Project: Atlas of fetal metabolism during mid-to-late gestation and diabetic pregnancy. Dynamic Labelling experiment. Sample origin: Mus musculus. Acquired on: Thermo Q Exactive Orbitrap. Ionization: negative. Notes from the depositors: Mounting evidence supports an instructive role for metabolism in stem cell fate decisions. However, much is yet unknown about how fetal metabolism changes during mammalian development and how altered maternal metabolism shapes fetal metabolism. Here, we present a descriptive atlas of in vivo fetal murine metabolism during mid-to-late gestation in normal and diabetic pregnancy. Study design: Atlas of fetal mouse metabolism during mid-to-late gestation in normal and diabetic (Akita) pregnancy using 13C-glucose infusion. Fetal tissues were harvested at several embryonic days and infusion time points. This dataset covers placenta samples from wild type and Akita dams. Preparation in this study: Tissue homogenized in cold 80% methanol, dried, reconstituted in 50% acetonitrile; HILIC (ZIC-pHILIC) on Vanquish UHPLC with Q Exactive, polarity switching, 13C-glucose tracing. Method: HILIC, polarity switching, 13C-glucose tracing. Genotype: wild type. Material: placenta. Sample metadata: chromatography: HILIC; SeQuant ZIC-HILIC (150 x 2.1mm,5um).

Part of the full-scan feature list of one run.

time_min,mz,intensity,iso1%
7.35,100.0388,3.0e4,-
7.40,316.0328,1.2e5,-
7.40,377.8785,1.1e5,-
7.40,160.0001,8.0e4,-
7.40,131.0332,8.0e4,-
7.40,423.0278,5.6e4,-
7.40,203.9901,5.4e4,-
7.40,382.0986,5.2e4,-
7.40,275.9572,3.7e4,-
7.40,284.2663,3.4e4,-
7.40,403.9513,2.0e4,-
7.45,236.0291,1.5e5,-
7.45,190.0164,1.4e5,-
7.45,225.0978,1.0e5,-
7.45,140.0102,8.5e4,-
7.45,227.9723,8.0e4,-
7.45,295.0185,7.1e4,-
7.45,252.0378,5.4e4,-
7.45,372.0795,3.9e4,-
7.45,301.9643,3.6e4,-
7.45,156.0649,1.7e4,-
7.50,115.0488,1.4e5,-
7.50,144.0762,5.1e4,-
7.50,260.0220,3.2e4,-
7.50,190.0341,3.0e4,-
7.50,416.7618,2.6e4,-
7.50,498.7074,2.2e4,-
7.55,152.0102,1.6e5,-
7.55,260.0059,9.5e4,-
7.55,229.0815,7.1e4,-
7.55,306.0483,4.2e4,-
7.55,126.0016,4.0e4,-
7.55,250.0919,3.9e4,-
7.55,148.0598,3.8e4,-
7.55,280.0343,2.6e4,-
7.55,327.9357,2.4e4,-
7.55,125.9582,2.2e4,-
7.55,166.0601,2.2e4,-
7.55,536.7011,1.9e4,-
7.55,141.9222,1.7e4,-
7.55,125.8986,1.3e4,-
7.60,95.9602,1.0e5,-
7.60,208.9608,9.0e4,-
7.60,185.0552,5.2e4,-
7.60,337.0766,3.6e4,-
7.60,180.9502,3.5e4,-
7.60,136.9605,3.2e4,-
7.60,245.9901,2.7e4,-
7.60,308.0974,2.3e4,-
7.60,141.0652,1.8e4,-
7.60,152.9789,1.6e4,-
7.60,240.1421,1.4e4,-
7.66,183.0396,1.2e5,-
7.66,480.1810,7.1e4,-
7.66,312.0589,5.5e4,-
7.66,316.1135,5.2e4,-
7.66,296.0850,3.0e4,-
7.66,679.2269,2.5e4,-
7.66,356.1057,2.5e4,-
7.66,236.0637,2.0e4,-
7.66,144.0438,1.8e4,-
7.66,381.2012,1.5e4,-
7.71,212.0428,1.0e5,-
7.71,398.7898,6.5e4,-
7.71,480.7350,3.7e4,-
7.71,162.0755,3.4e4,-
7.71,344.8216,2.1e4,-
7.71,157.0602,2.0e4,-
7.71,169.0855,1.4e4,-
7.77,525.0531,2.1e5,-
7.77,509.0791,1.3e5,-
7.77,171.0395,1.0e5,-
7.77,416.0245,8.7e4,-
7.77,203.9836,6.2e4,-
7.77,192.9895,6.0e4,-
7.77,184.9842,6.0e4,-
7.77,326.8500,6.0e4,-
7.77,196.0685,5.5e4,-
7.77,382.8162,4.9e4,-
7.77,186.9569,4.0e4,-
7.77,464.7610,3.4e4,-
7.77,587.0533,3.1e4,-
7.77,571.0794,3.0e4,-
7.77,530.1029,2.8e4,-
7.77,580.0433,2.7e4,-
7.77,149.0010,2.6e4,-
7.77,145.0501,2.6e4,-
7.77,269.8790,2.5e4,-
7.77,382.5485,2.0e4,-
7.77,400.7881,1.7e4,-
7.82,360.9828,2.1e5,-
7.82,150.0326,2.0e5,-
7.82,73.0280,1.8e5,-
7.82,337.0541,8.5e4,-
7.82,280.0214,6.3e4,-
7.82,244.9045,5.7e4,-
7.82,173.0915,5.5e4,-
7.82,150.9928,4.5e4,-
7.82,382.9645,4.2e4,-
7.82,268.0848,3.7e4,-
7.82,108.0109,3.4e4,-
7.82,170.9830,2.9e4,-
7.82,366.8421,2.3e4,-
7.82,262.8767,2.0e4,-
7.82,124.0500,1.6e4,-
7.82,162.0473,1.4e4,-
7.82,95.0235,1.4e4,-
7.82,186.1121,1.3e4,-
7.87,192.0165,2.0e5,-
7.87,345.0088,1.5e5,-
7.87,172.9563,1.2e5,-
7.87,190.0164,9.4e4,-
7.87,115.0489,9.3e4,-
7.87,154.9457,9.0e4,-
7.87,130.0606,8.2e4,-
7.87,138.0268,5.9e4,-
7.87,154.0007,5.1e4,-
7.87,136.9742,4.9e4,-
7.87,313.0429,3.6e4,-
7.87,348.1392,3.1e4,-
7.87,276.1089,2.3e4,-
7.87,230.0209,2.0e4,-
7.87,170.0555,1.6e4,-
7.93,216.1339,1.3e5,-
7.93,666.0090,1.2e5,-
7.93,341.1070,9.0e4,-
7.93,278.0325,5.8e4,-
7.93,171.9991,3.3e4,-
7.93,246.1445,2.8e4,-
7.93,188.9378,2.6e4,-
7.93,383.1176,2.1e4,-
7.93,310.8761,2.0e4,-
7.93,132.0649,1.8e4,-
7.93,154.9582,1.7e4,-
7.93,94.9759,1.7e4,-
7.99,282.0373,1.8e5,-
7.99,253.0487,1.5e5,-
7.99,377.0837,1.3e5,-
7.99,305.5421,1.1e5,-
7.99,427.0399,1.1e5,-
7.99,635.1190,9.3e4,-
7.99,650.0343,7.3e4,-
7.99,426.1597,6.9e4,-
7.99,243.0472,6.4e4,-
7.99,379.0807,4.5e4,-
7.99,611.0874,4.0e4,-
7.99,588.0723,3.6e4,-
7.99,306.0653,3.5e4,-
7.99,404.1026,3.3e4,-
7.99,102.0262,2.6e4,-
7.99,132.9218,2.1e4,-
7.99,226.9949,2.1e4,-
7.99,175.0606,1.7e4,-
7.99,232.9233,1.5e4,-
7.99,312.1704,1.4e4,-
8.05,258.0372,1.8e5,-
8.05,217.9587,1.3e5,-
8.05,221.0652,1.1e5,-
8.05,396.1126,1.0e5,-
8.05,769.0719,9.3e4,-
8.05,283.9307,9.0e4,-
8.05,226.9590,5.0e4,-
8.05,337.0762,4.1e4,-
8.05,239.9667,2.6e4,-
8.05,148.9508,2.0e4,-
8.05,242.0770,1.9e4,-
8.05,323.1080,1.7e4,-
8.05,317.1087,1.6e4,-
8.10,233.0764,2.1e5,-
8.10,180.0027,1.9e5,-
8.10,260.0875,1.6e5,-
8.10,103.0384,1.6e5,-
8.10,217.9876,1.4e5,-
8.10,351.0978,1.4e5,11
8.10,444.0297,9.8e4,-
8.10,138.9784,9.6e4,-
8.10,466.0114,9.3e4,-
8.10,201.9847,9.2e4,-
8.10,279.9147,8.6e4,-
8.10,362.9489,8.2e4,-
8.10,295.9650,7.8e4,-
8.10,263.9408,7.5e4,-
8.10,251.0023,7.1e4,-
8.10,201.0501,7.1e4,-
8.10,448.1108,6.9e4,-
8.10,604.9940,5.7e4,-
8.10,210.9851,5.6e4,-
8.10,140.0699,5.5e4,-
8.10,122.0231,5.1e4,-
8.10,195.9766,4.9e4,-
8.10,346.9750,4.5e4,-
8.10,80.0102,3.9e4,-
8.10,267.9567,3.9e4,-
8.10,323.0759,3.7e4,-
8.10,145.0500,3.1e4,-
8.10,177.0389,3.1e4,-
8.10,97.0279,2.2e4,-
8.10,297.9252,2.1e4,-
8.10,125.0227,2.0e4,-
8.10,223.9928,2.0e4,-
8.10,185.1167,1.7e4,-
8.16,290.9663,2.1e5,-
8.16,463.9755,1.7e5,-
8.16,589.0203,1.4e5,-
8.16,198.0521,1.0e5,-
8.16,168.9891,1.0e5,-
8.16,239.0329,8.7e4,-
8.16,78.9548,6.5e4,-
8.16,246.0717,6.5e4,-
8.16,140.0174,5.4e4,-
8.16,467.0883,4.1e4,-
8.16,611.0017,3.7e4,-
8.16,228.0611,3.6e4,-
8.16,469.9833,3.3e4,-
8.16,853.0474,3.3e4,-
8.16,303.0931,3.2e4,-
8.16,106.5055,3.1e4,-
8.16,331.0702,2.5e4,-
8.16,276.0824,2.2e4,-
8.16,495.0988,2.2e4,-
8.16,329.0537,2.1e4,-
8.16,241.2159,1.8e4,-
8.16,99.9242,1.8e4,-
8.16,138.0545,1.8e4,-
8.21,140.0147,9.6e4,-
8.21,231.0260,9.1e4,-
8.21,163.0232,6.4e4,-
8.21,316.0422,5.8e4,-
8.21,140.0026,5.5e4,-
8.21,103.0021,5.2e4,-
8.21,438.9431,5.0e4,-
8.21,368.0497,3.7e4,-
8.21,114.9347,3.3e4,-
8.21,228.0265,3.1e4,-
8.21,323.0600,3.0e4,-
8.21,96.9630,2.4e4,-
8.21,139.0497,1.6e4,-
8.26,275.9432,1.8e5,-
8.26,158.9235,1.8e5,-
8.26,400.9876,1.7e5,-
8.26,439.0834,1.7e5,-
8.26,105.0177,1.3e5,-
8.26,622.0659,1.2e5,-
8.26,241.9587,1.1e5,-
8.26,134.9239,9.9e4,-
8.26,202.0706,9.6e4,-
8.26,291.0822,9.0e4,-
8.26,141.0073,9.0e4,-
8.26,335.9639,8.4e4,-
8.26,96.9756,7.9e4,-
8.26,373.9195,6.1e4,-
8.26,498.9641,6.0e4,-
8.26,425.9960,5.9e4,-
8.26,297.9541,4.9e4,-
8.26,663.0447,4.3e4,-
8.26,221.0587,3.8e4,-
8.26,596.9406,3.7e4,-
8.26,310.5295,3.5e4,-
8.26,281.9513,3.3e4,-
8.26,280.0118,2.8e4,-
8.26,156.9471,2.3e4,-
8.26,152.9343,2.1e4,-
8.26,214.8903,1.9e4,-
8.26,239.0582,1.6e4,-
8.26,248.0771,1.6e4,-
8.32,357.9457,2.0e5,-
8.32,140.9157,1.7e5,-
8.32,266.0869,1.3e5,-
8.32,232.0203,1.0e5,-
8.32,326.9870,9.1e4,-
8.32,545.9778,9.1e4,-
8.32,78.9552,8.8e4,-
8.32,523.9962,8.7e4,-
8.32,422.9696,8.6e4,-
8.32,455.9221,5.4e4,-
8.32,260.1236,5.0e4,-
8.32,520.9458,4.5e4,-
8.32,618.9223,3.6e4,-
8.32,371.1110,2.8e4,-
8.32,493.8779,2.8e4,-
8.32,643.9549,2.7e4,-
8.32,542.9274,2.7e4,-
8.32,319.9068,1.7e4,-
8.32,250.1436,1.7e4,-
8.32,156.0108,1.7e4,-
8.37,274.0241,1.4e5,-
8.37,379.9275,9.5e4,-
8.37,118.0120,8.2e4,-
8.37,303.9332,3.3e4,-
8.37,90.0262,3.0e4,-
8.37,515.8591,2.3e4,-
8.37,361.9173,2.2e4,-
8.37,126.9034,2.0e4,-
8.37,269.2474,1.6e4,-
8.43,133.0167,2.0e5,-
8.43,189.0501,2.0e5,-
8.43,230.9954,1.3e5,-
8.43,72.9916,1.0e5,-
8.43,252.9717,9.7e4,-
8.43,133.0193,9.2e4,-
8.43,238.9755,8.1e4,-
8.43,154.9945,8.0e4,-
8.43,162.9561,7.5e4,-
8.43,96.9713,7.1e4,-
8.43,477.9038,6.0e4,-
8.43,133.0208,5.1e4,-
8.43,499.8857,4.4e4,-
8.43,597.8622,3.3e4,-
8.43,174.9164,2.6e4,-
8.43,230.9898,2.5e4,-
8.43,351.0360,2.0e4,-
8.43,185.0746,2.0e4,-
8.43,152.0701,1.7e4,-
8.48,136.9605,1.7e5,-
8.48,308.0560,1.6e5,-
8.48,434.8619,1.4e5,-
8.48,98.9722,1.4e5,-
8.48,356.9976,1.4e5,-
8.48,412.8802,1.3e5,-
8.48,96.9718,1.0e5,-
8.48,232.9008,8.4e4,-
8.48,220.8822,7.9e4,-
8.48,372.1156,7.7e4,-
8.48,261.0368,7.5e4,-
8.48,336.0603,7.5e4,-
8.48,746.2802,7.4e4,-
8.48,532.8381,7.0e4,-
8.48,334.8779,6.1e4,-
8.48,269.0531,5.9e4,-
8.48,296.1211,5.8e4,-
8.48,352.8594,5.6e4,-
8.48,330.8778,5.6e4,-
8.48,285.0479,5.1e4,-
8.48,236.8724,4.7e4,-
8.48,575.8802,4.6e4,-
8.48,445.0167,4.5e4,-
8.48,673.8569,3.9e4,-
8.48,178.8827,3.6e4,-
8.48,232.1289,3.3e4,-
8.48,276.9870,3.2e4,-
8.48,476.9555,3.2e4,-
8.48,196.9492,3.1e4,-
8.48,254.9354,2.5e4,-
8.48,451.1242,2.5e4,-
8.48,286.0119,2.3e4,-
8.48,363.0178,2.3e4,-
8.48,619.8441,2.3e4,-
8.48,334.8492,2.2e4,-
8.48,476.8175,1.9e4,-
8.54,336.8857,2.1e5,-
8.54,422.0238,1.5e5,-
8.54,254.9119,1.4e5,-
8.54,236.9012,1.2e5,-
8.54,96.9651,1.2e5,-
8.54,610.1626,8.6e4,-
8.54,456.8440,8.4e4,-
8.54,196.8932,8.2e4,-
8.54,318.8750,7.2e4,-
8.54,152.9845,6.5e4,-
8.54,554.8199,6.3e4,-
8.54,450.8358,4.9e4,-
8.54,576.8022,4.8e4,-
8.54,135.0331,4.8e4,-
8.54,255.0738,4.7e4,-
8.54,242.0326,4.0e4,-
8.54,202.1181,4.0e4,-
8.54,472.8175,3.6e4,-
8.54,387.1156,3.4e4,-
8.54,356.8596,3.2e4,-
8.54,340.8568,2.7e4,-
8.54,326.9720,2.5e4,-
8.54,296.8931,2.3e4,-
8.54,489.9905,2.1e4,-
8.54,592.7758,2.1e4,-
8.54,97.9722,1.7e4,-
8.60,220.8983,9.0e4,-
8.60,348.0239,7.0e4,-
8.60,158.9424,6.2e4,-
8.60,126.0016,4.0e4,-
8.60,358.8674,3.8e4,-
8.60,276.8649,3.6e4,-
8.60,580.0763,3.4e4,-
8.60,396.8518,2.2e4,-
8.65,308.9906,1.3e5,-
8.65,306.0820,1.0e5,-
8.65,260.8911,8.3e4,-
8.65,238.9090,7.1e4,-
8.65,378.9794,6.5e4,-
8.65,386.9673,5.8e4,-
8.65,467.0315,5.3e4,-
8.65,782.1402,4.7e4,-
8.65,582.1187,4.5e4,-
8.65,145.0502,4.4e4,-
8.65,263.0349,4.3e4,-
8.65,264.0377,4.1e4,-
8.65,132.9961,4.1e4,-
8.65,651.1131,3.8e4,-
8.65,380.8493,2.1e4,-
8.65,122.0335,1.9e4,-
8.65,125.8986,1.6e4,-
